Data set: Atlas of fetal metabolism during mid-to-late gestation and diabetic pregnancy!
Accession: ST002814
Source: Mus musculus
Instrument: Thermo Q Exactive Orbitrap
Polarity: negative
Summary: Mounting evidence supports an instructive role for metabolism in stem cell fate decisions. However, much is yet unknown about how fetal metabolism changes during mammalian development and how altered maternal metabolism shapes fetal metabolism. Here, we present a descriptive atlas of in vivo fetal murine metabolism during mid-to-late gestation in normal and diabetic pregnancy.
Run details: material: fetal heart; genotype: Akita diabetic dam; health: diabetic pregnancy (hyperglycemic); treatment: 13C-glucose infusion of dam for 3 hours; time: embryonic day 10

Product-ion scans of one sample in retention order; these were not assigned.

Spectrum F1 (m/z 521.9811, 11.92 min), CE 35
质荷比 & 相对强度 \\
51.948 & 15 \\
78.957 & 43 \\
96.967 & 18 \\
116.041 & 17 \\
158.924 & 100 \\
166.052 & 29 \\
176.935 & 18 \\
180.846 & 16 \\
301.122 & 18 \\
362.152 & 17 \\
396.267 & 19 \\

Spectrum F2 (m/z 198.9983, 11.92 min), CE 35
质荷比 & 相对强度 \\
58.992 & 20 \\
68.994 & 21 \\
78.957 & 26 \\
128.995 & 100 \\
146.986 & 15 \\
176.941 & 2 \\
180.942 & 3 \\

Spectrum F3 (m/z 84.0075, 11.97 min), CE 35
质荷比 & 相对强度 \\
77.759 & 76 \\
80.803 & 83 \\
82.160 & 100 \\

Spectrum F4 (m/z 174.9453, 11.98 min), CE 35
质荷比 & 相对强度 \\
71.265 & 4 \\
78.957 & 100 \\
81.185 & 4 \\
120.710 & 4 \\
141.965 & 4 \\
158.924 & 26 \\

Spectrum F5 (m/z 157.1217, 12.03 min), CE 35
质荷比 & 相对强度 \\
60.072 & 2 \\
67.908 & 2 \\
78.957 & 11 \\
87.043 & 3 \\
90.970 & 71 \\
90.992 & 3 \\
113.059 & 11 \\
116.927 & 10 \\
138.909 & 4 \\
144.150 & 2 \\
157.122 & 100 \\

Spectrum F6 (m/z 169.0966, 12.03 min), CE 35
质荷比 & 相对强度 \\
78.957 & 12 \\
101.050 & 6 \\
116.139 & 7 \\
125.059 & 7 \\
125.096 & 17 \\
141.127 & 7 \\
142.122 & 15 \\
167.201 & 7 \\
169.097 & 100 \\

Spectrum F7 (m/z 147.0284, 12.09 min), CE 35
质荷比 & 相对强度 \\
59.012 & 33 \\
62.904 & 36 \\
85.028 & 71 \\
87.007 & 90 \\
147.027 & 100 \\

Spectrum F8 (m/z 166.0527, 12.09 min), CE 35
质荷比 & 相对强度 \\
60.992 & 1 \\
68.994 & 10 \\
79.956 & 36 \\
80.964 & 3 \\
122.023 & 2 \\
122.966 & 3 \\
140.976 & 2 \\
166.053 & 100 \\

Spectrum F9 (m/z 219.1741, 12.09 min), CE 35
质荷比 & 相对强度 \\
78.957 & 1 \\
200.942 & 1 \\
219.174 & 100 \\

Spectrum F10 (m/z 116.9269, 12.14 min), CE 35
质荷比 & 相对强度 \\
60.992 & 2 \\
72.968 & 1 \\
73.028 & 3 \\
99.924 & 18 \\
100.924 & 1 \\
116.927 & 100 \\

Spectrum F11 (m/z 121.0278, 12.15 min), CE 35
质荷比 & 相对强度 \\
69.033 & 1 \\
93.033 & 11 \\
94.991 & 8 \\
108.020 & 2 \\
121.028 & 100 \\

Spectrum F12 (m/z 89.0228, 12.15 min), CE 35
质荷比 & 相对强度 \\
60.992 & 3 \\
71.012 & 3 \\
72.891 & 1 \\
73.010 & 3 \\
87.007 & 3 \\
89.023 & 100 \\
